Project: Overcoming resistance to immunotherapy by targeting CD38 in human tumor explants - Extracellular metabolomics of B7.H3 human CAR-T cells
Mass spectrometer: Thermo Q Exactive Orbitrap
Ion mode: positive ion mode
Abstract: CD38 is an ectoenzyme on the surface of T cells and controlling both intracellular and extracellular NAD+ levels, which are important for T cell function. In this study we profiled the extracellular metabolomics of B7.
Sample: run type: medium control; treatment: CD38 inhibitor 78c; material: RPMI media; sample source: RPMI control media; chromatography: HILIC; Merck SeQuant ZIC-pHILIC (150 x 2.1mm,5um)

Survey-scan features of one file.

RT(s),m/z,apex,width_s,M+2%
15,155.093,9.2e5,5,-
15,193.109,8.8e5,5,-
15,117.066,8.3e5,5,-
15,123.067,7.8e5,5,-
15,194.104,6.4e5,5,-
15,141.077,6.3e5,5,-
15,220.120,6.2e5,6,-
15,209.104,5.0e5,5,-
15,206.104,4.9e5,5,-
15,131.082,4.6e5,5,-
15,195.088,4.6e5,5,-
15,178.109,4.5e5,5,-
15,208.120,4.4e5,5,-
15,211.119,4.2e5,5,-
15,202.109,4.2e5,5,-
15,183.088,4.2e5,5,-
15,124.051,4.1e5,5,-
15,205.109,4.1e5,5,-
15,232.119,3.9e5,6,-
21,103.087,1.9e6,6,-
21,87.092,5.6e5,8,-
21,128.118,5.0e5,11,-
27,137.082,3.3e6,5,-
27,140.082,3.2e6,5,-
27,122.071,2.6e6,6,-
27,151.098,2.1e6,5,-
27,154.098,1.8e6,5,-
27,136.087,1.7e6,5,-
27,179.093,1.5e6,5,-
27,125.082,1.4e6,6,-
27,152.082,1.4e6,6,-
27,163.098,1.3e6,5,-
27,155.093,1.3e6,5,-
27,167.093,1.2e6,5,-
27,149.082,1.2e6,5,-
27,193.109,1.2e6,5,-
27,169.109,1.1e6,5,-
27,123.067,1.0e6,5,-
27,181.109,9.6e5,5,-
27,141.077,9.0e5,5,-
27,165.077,8.9e5,5,-
27,139.098,8.9e5,6,-
27,194.104,8.6e5,5,-
27,197.104,8.5e5,5,-
27,126.103,8.4e5,6,-
27,153.077,8.0e5,5,-
27,165.114,7.8e5,6,-
27,175.098,7.7e5,5,-
27,138.103,7.7e5,5,-
27,168.113,7.5e5,5,-
27,220.120,7.5e5,5,-
27,184.108,7.4e5,5,-
27,150.103,7.2e5,5,-
27,164.093,7.2e5,5,-
27,208.120,7.2e5,5,-
27,164.082,7.1e5,5,-
27,209.104,6.7e5,5,-
27,142.098,6.6e5,6,-
27,206.104,6.5e5,5,-
27,191.093,6.1e5,5,-
27,183.088,6.1e5,5,-
27,142.061,6.0e5,5,-
27,195.088,6.0e5,5,-
27,178.109,5.7e5,5,-
27,177.114,5.7e5,5,-
27,124.051,5.7e5,6,-
27,148.087,5.6e5,5,-
27,202.109,5.4e5,5,-
27,131.082,5.2e5,6,-
27,223.119,5.2e5,6,-
27,232.120,5.1e5,5,-
27,144.077,4.9e5,6,-
27,211.119,4.9e5,5,-
27,205.109,4.9e5,5,-
27,180.088,4.8e5,5,-
27,217.120,4.6e5,6,-
27,218.104,4.5e5,5,-
27,183.124,4.4e5,5,-
27,178.098,4.4e5,5,-
27,224.114,4.4e5,5,-
27,236.114,4.3e5,10,-
27,161.082,4.3e5,6,-
27,250.130,4.1e5,6,-
27,134.072,4.0e5,5,-
27,172.108,4.0e5,5,-
27,180.113,3.9e5,5,-
27,222.135,3.9e5,5,-
27,233.115,3.9e5,10,-
27,204.125,3.7e5,5,-
27,185.104,3.7e5,6,-
27,188.093,3.6e5,6,-
27,234.135,3.5e5,5,-
27,238.130,3.5e5,6,-
27,221.104,3.5e5,8,-
27,196.108,3.5e5,5,-
27,177.077,3.5e5,5,-
27,180.077,3.5e5,5,-
29,111.092,4.5e5,11,-
29,153.114,4.4e5,13,-
35,73.076,3.1e6,6,-
